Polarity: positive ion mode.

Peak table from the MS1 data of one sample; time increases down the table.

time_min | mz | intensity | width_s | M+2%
3.19 | 100.509 | 1.3e1 | 5 | -
3.20 | 189.070 | 3.6e1 | 3 | -
3.20 | 117.935 | 5.1e0 | 5 | -
3.20 | 111.980 | 1.9e1 | 3 | -
3.23 | 186.956 | 5.1e1 | 6 | -
3.24 | 221.046 | 5.1e0 | 6 | -
3.25 | 111.020 | 4.1e1 | 4 | -
3.26 | 562.227 | 2.5e1 | 2 | -
3.26 | 102.025 | 1.4e1 | 4 | -
3.26 | 157.022 | 9.1e0 | 3 | -
3.26 | 128.963 | 2.4e1 | 7 | -
3.28 | 112.031 | 9.1e0 | 4 | -
3.31 | 128.954 | 3.0e1 | 5 | -
3.31 | 111.979 | 6.3e0 | 6 | -
3.31 | 183.994 | 4.1e0 | 4 | -
3.32 | 100.508 | 6.1e0 | 6 | -
3.33 | 130.970 | 7.5e1 | 13 | -
3.34 | 113.968 | 3.4e1 | 11 | -
3.35 | 221.050 | 6.1e0 | 4 | -
3.36 | 102.015 | 1.1e1 | 7 | -
3.39 | 111.024 | 6.6e1 | 8 | -
3.39 | 130.012 | 1.1e1 | 7 | -
3.40 | 129.030 | 6.1e0 | 5 | -
3.41 | 154.989 | 1.8e1 | 7 | -
3.42 | 139.038 | 8.2e1 | 3 | -
3.42 | 354.996 | 3.9e1 | 3 | -
3.44 | 158.005 | 3.4e1 | 4 | -
3.45 | 186.959 | 5.8e1 | 4 | -
3.46 | 147.062 | 9.0e0 | 4 | -
3.47 | 128.954 | 3.5e1 | 5 | -
3.47 | 110.021 | 1.6e1 | 2 | -
3.48 | 186.954 | 3.7e1 | 5 | -
3.51 | 101.045 | 1.0e1 | 3 | -
3.51 | 112.965 | 9.5e0 | 7 | -
3.52 | 157.032 | 9.9e0 | 3 | -
3.53 | 158.006 | 3.0e1 | 2 | -
3.54 | 112.021 | 1.7e1 | 7 | -
3.54 | 159.977 | 1.2e1 | 10 | -
3.54 | 143.979 | 5.7e0 | 4 | -
3.56 | 128.944 | 2.2e1 | 3 | -
3.57 | 100.503 | 9.0e0 | 6 | -
3.58 | 236.945 | 1.3e1 | 3 | -
3.58 | 114.970 | 9.1e0 | 5 | -
3.59 | 147.056 | 6.9e0 | 4 | -
3.59 | 130.967 | 7.4e1 | 5 | -
3.59 | 147.052 | 9.1e0 | 4 | -
3.59 | 143.955 | 8.4e0 | 4 | -
3.60 | 154.987 | 1.6e1 | 6 | -
3.62 | 635.146 | 1.3e1 | 5 | -
3.62 | 115.957 | 4.1e0 | 8 | -
3.64 | 141.965 | 5.9e1 | 15 | -
3.64 | 369.142 | 1.2e1 | 3 | -
3.64 | 117.944 | 8.1e0 | 6 | -
3.65 | 177.057 | 6.1e1 | 3 | -
3.65 | 128.954 | 2.6e1 | 3 | -
3.65 | 201.014 | 7.2e0 | 2 | -
3.66 | 101.044 | 1.6e1 | 5 | -
3.66 | 145.924 | 5.2e0 | 6 | -
3.68 | 117.944 | 8.1e0 | 6 | -
3.71 | 112.962 | 6.6e0 | 3 | -
3.72 | 112.016 | 2.5e1 | 6 | -
3.73 | 113.966 | 5.4e1 | 8 | -
3.75 | 158.006 | 2.5e1 | 5 | -
3.75 | 112.018 | 2.1e1 | 5 | -
3.76 | 111.023 | 6.2e1 | 4 | -
3.77 | 110.024 | 2.5e1 | 5 | -
3.78 | 110.014 | 2.2e1 | 5 | -
3.78 | 112.012 | 1.5e1 | 6 | -
3.78 | 142.974 | 6.1e0 | 4 | -
3.79 | 114.970 | 9.1e0 | 6 | -
3.81 | 202.973 | 8.3e0 | 4 | -
3.81 | 141.962 | 4.7e1 | 7 | -
3.81 | 149.959 | 9.1e0 | 5 | -
3.81 | 679.122 | 6.9e0 | 4 | -
3.82 | 236.937 | 1.0e1 | 4 | -
3.86 | 407.175 | 2.6e1 | 4 | -
3.86 | 604.138 | 8.4e1 | 5 | -
3.86 | 338.552 | 5.8e1 | 5 | -
3.86 | 583.975 | 1.4e1 | 7 | -
3.86 | 340.565 | 7.1e0 | 5 | -
3.89 | 114.973 | 8.1e0 | 4 | -
3.89 | 387.175 | 4.1e0 | 4 | -
3.91 | 110.021 | 1.4e1 | 6 | -
3.91 | 130.006 | 1.3e1 | 7 | -
3.91 | 332.067 | 6.1e0 | 6 | -
3.91 | 157.034 | 6.1e0 | 4 | -
3.92 | 634.133 | 6.9e1 | 3 | -
3.92 | 111.028 | 5.0e1 | 4 | -
3.92 | 757.203 | 1.9e1 | 3 | -
3.93 | 635.113 | 3.6e1 | 2 | -
3.93 | 117.937 | 8.1e0 | 4 | -
3.94 | 333.044 | 5.2e1 | 3 | -
3.94 | 143.038 | 6.1e0 | 4 | -
3.97 | 186.949 | 3.5e1 | 5 | -
3.97 | 141.958 | 4.8e1 | 5 | -
3.97 | 102.025 | 1.0e1 | 5 | -
3.98 | 111.022 | 7.0e1 | 9 | -
3.98 | 113.962 | 3.0e1 | 9 | -
3.99 | 112.016 | 2.7e1 | 9 | -
3.99 | 102.008 | 6.1e0 | 5 | -
3.99 | 117.949 | 4.0e0 | 3 | -
4.00 | 582.155 | 2.2e1 | 5 | -
4.01 | 157.036 | 9.1e0 | 3 | -
4.02 | 113.966 | 3.3e1 | 4 | -
4.03 | 147.044 | 7.1e0 | 4 | -
4.03 | 100.509 | 1.2e1 | 6 | -
4.04 | 130.968 | 7.1e1 | 7 | -
4.04 | 142.961 | 6.1e0 | 5 | -
4.07 | 182.980 | 2.8e1 | 6 | -
4.08 | 434.024 | 6.7e1 | 4 | -
4.11 | 422.045 | 1.9e1 | 3 | -
4.13 | 128.958 | 2.4e1 | 4 | -
4.13 | 158.002 | 1.8e1 | 4 | -
4.13 | 102.032 | 1.2e1 | 3 | -
4.14 | 141.962 | 3.8e1 | 5 | -
4.15 | 708.091 | 1.4e1 | 3 | -
4.15 | 925.200 | 6.1e0 | 3 | -
4.16 | 593.172 | 2.2e1 | 3 | -
4.16 | 100.011 | 6.1e0 | 5 | -
4.18 | 547.124 | 3.4e1 | 4 | -
4.19 | 130.969 | 6.6e1 | 11 | -
4.21 | 111.025 | 5.7e1 | 7 | -
4.21 | 113.967 | 3.0e1 | 5 | -
4.23 | 101.043 | 1.1e1 | 5 | -
4.23 | 100.509 | 9.1e0 | 3 | -
4.24 | 143.957 | 1.1e1 | 3 | -
4.25 | 128.950 | 2.5e1 | 4 | -
4.28 | 110.017 | 1.8e1 | 8 | -
4.29 | 346.562 | 8.9e0 | 3 | -
4.30 | 650.083 | 5.0e1 | 4 | -
4.30 | 114.971 | 9.5e0 | 5 | -
4.31 | 581.206 | 5.1e0 | 5 | -
4.32 | 130.015 | 1.1e1 | 6 | -
4.32 | 145.959 | 5.1e0 | 3 | -
4.33 | 481.216 | 5.5e1 | 5 | -
4.33 | 128.955 | 3.7e1 | 5 | -
4.35 | 112.019 | 2.7e1 | 4 | -
4.35 | 119.063 | 6.1e0 | 6 | -
4.36 | 154.995 | 2.2e1 | 6 | -
4.39 | 100.513 | 1.1e1 | 5 | -
4.40 | 147.047 | 2.5e1 | 5 | -
4.44 | 112.015 | 2.5e1 | 6 | -
4.44 | 339.547 | 2.2e1 | 3 | -
4.46 | 113.967 | 3.8e1 | 9 | -
4.46 | 139.030 | 1.3e1 | 6 | -
4.48 | 130.971 | 8.3e1 | 27 | -
4.48 | 128.959 | 2.9e1 | 5 | -
4.48 | 102.020 | 1.1e1 | 6 | -
4.48 | 100.511 | 1.0e1 | 4 | -
4.49 | 143.947 | 8.3e0 | 3 | -
4.49 | 100.505 | 8.1e0 | 6 | -
4.50 | 149.953 | 1.4e1 | 5 | -
4.51 | 771.258 | 2.5e1 | 3 | -
4.51 | 678.018 | 5.1e0 | 4 | -
4.52 | 186.958 | 5.6e1 | 6 | -
4.52 | 653.111 | 3.8e1 | 4 | -
4.52 | 363.166 | 9.1e0 | 2 | -
4.52 | 100.522 | 5.1e0 | 5 | -
4.52 | 687.031 | 3.0e0 | 4 | -
4.52 | 101.052 | 9.1e0 | 4 | -
4.52 | 112.966 | 7.7e0 | 4 | -
4.56 | 593.140 | 1.5e1 | 6 | -
4.56 | 102.010 | 9.8e0 | 5 | -
4.56 | 102.101 | 4.1e0 | 4 | -
4.57 | 128.953 | 3.4e1 | 5 | -
4.57 | 139.035 | 1.3e1 | 3 | -
4.57 | 142.966 | 9.1e0 | 10 | -
4.58 | 111.022 | 6.8e1 | 17 | -
4.59 | 169.988 | 1.5e1 | 4 | -
4.59 | 100.503 | 7.1e0 | 5 | -
4.61 | 141.960 | 5.3e1 | 12 | -
4.62 | 100.508 | 1.1e1 | 3 | -
4.63 | 210.920 | 6.1e0 | 5 | -
4.64 | 139.028 | 1.4e1 | 4 | -
4.64 | 149.947 | 1.0e1 | 4 | -
4.64 | 249.049 | 7.4e0 | 4 | -
4.65 | 369.125 | 3.3e1 | 4 | -
4.66 | 137.063 | 1.7e1 | 2 | -
4.66 | 142.966 | 9.1e0 | 10 | -
4.67 | 128.952 | 3.3e1 | 8 | -
4.67 | 101.047 | 1.1e1 | 3 | -
4.68 | 139.019 | 1.2e1 | 5 | -
4.68 | 165.059 | 4.0e1 | 3 | -
4.68 | 787.223 | 3.8e1 | 5 | -
4.68 | 200.990 | 6.1e0 | 2 | -
4.70 | 545.210 | 3.4e1 | 4 | -
4.70 | 172.019 | 8.6e0 | 8 | -
4.72 | 559.144 | 6.1e0 | 4 | -
4.73 | 111.020 | 7.4e1 | 5 | -
4.73 | 186.963 | 6.0e1 | 5 | -
4.74 | 450.103 | 4.6e1 | 4 | -
4.74 | 110.017 | 2.2e1 | 5 | -
4.74 | 154.983 | 1.6e1 | 5 | -
4.75 | 113.965 | 3.6e1 | 12 | -
4.77 | 112.020 | 2.2e1 | 4 | -
4.77 | 578.134 | 1.1e1 | 4 | -
4.77 | 102.038 | 5.1e0 | 4 | -
4.79 | 208.938 | 9.1e0 | 4 | -
4.81 | 186.955 | 5.1e1 | 4 | -
4.81 | 100.506 | 1.2e1 | 5 | -
